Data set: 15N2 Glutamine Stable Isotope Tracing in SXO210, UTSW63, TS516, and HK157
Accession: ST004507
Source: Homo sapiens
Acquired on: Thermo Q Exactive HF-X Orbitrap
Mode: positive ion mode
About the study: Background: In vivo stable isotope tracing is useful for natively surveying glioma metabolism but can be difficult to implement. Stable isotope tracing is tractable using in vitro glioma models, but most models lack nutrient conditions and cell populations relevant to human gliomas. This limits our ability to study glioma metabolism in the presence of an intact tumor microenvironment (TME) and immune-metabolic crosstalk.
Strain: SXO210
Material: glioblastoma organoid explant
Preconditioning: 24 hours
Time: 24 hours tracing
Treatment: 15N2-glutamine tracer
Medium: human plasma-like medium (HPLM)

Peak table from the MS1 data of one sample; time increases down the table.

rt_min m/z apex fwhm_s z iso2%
9.18 630.068 7.0e4 12 1 -
9.18 114.055 6.9e4 25 - -
9.18 292.945 6.1e4 8 - -
9.18 235.092 5.1e4 25 - -
9.18 264.089 5.0e4 8 - -
9.18 205.083 4.6e4 13 - -
9.18 372.993 3.9e4 9 - -
9.20 212.153 8.1e4 27 - -
9.20 224.127 5.0e4 25 - -
9.20 338.075 4.2e4 10 - -
9.20 212.070 4.1e4 36 - -
9.22 131.047 1.5e6 5 - -
9.22 130.050 1.2e6 5 - -
9.22 162.112 1.2e6 5 - -
9.22 162.076 1.1e6 5 - -
9.22 147.076 7.7e5 5 - -
9.22 133.074 5.4e5 9 - -
9.22 204.122 3.8e5 5 - -
9.22 85.041 3.6e5 5 - -
9.22 110.027 2.4e5 8 - -
9.22 107.089 8.5e4 15 - -
9.22 102.034 8.3e4 7 - -
9.22 129.066 6.6e4 30 - -
9.24 212.100 2.1e5 18 - -
9.24 110.060 6.4e4 7 - -
9.24 105.074 4.9e4 25 - -
9.24 117.066 4.5e4 31 - -
9.24 182.031 3.9e4 27 - -
9.26 74.096 1.0e6 6 - -
9.26 74.060 7.4e5 12 - -
9.26 291.154 2.4e5 10 1 -
9.26 285.068 1.5e5 34 - -
9.26 225.247 7.7e4 20 - -
9.26 214.180 5.8e4 27 - -
9.26 118.110 4.5e4 36 - -
9.28 212.100 1.7e5 51 - -
9.28 428.035 1.6e5 10 - -
9.28 233.914 5.9e4 14 - -
9.28 274.989 5.1e4 10 - -
9.28 239.138 4.0e4 12 - -
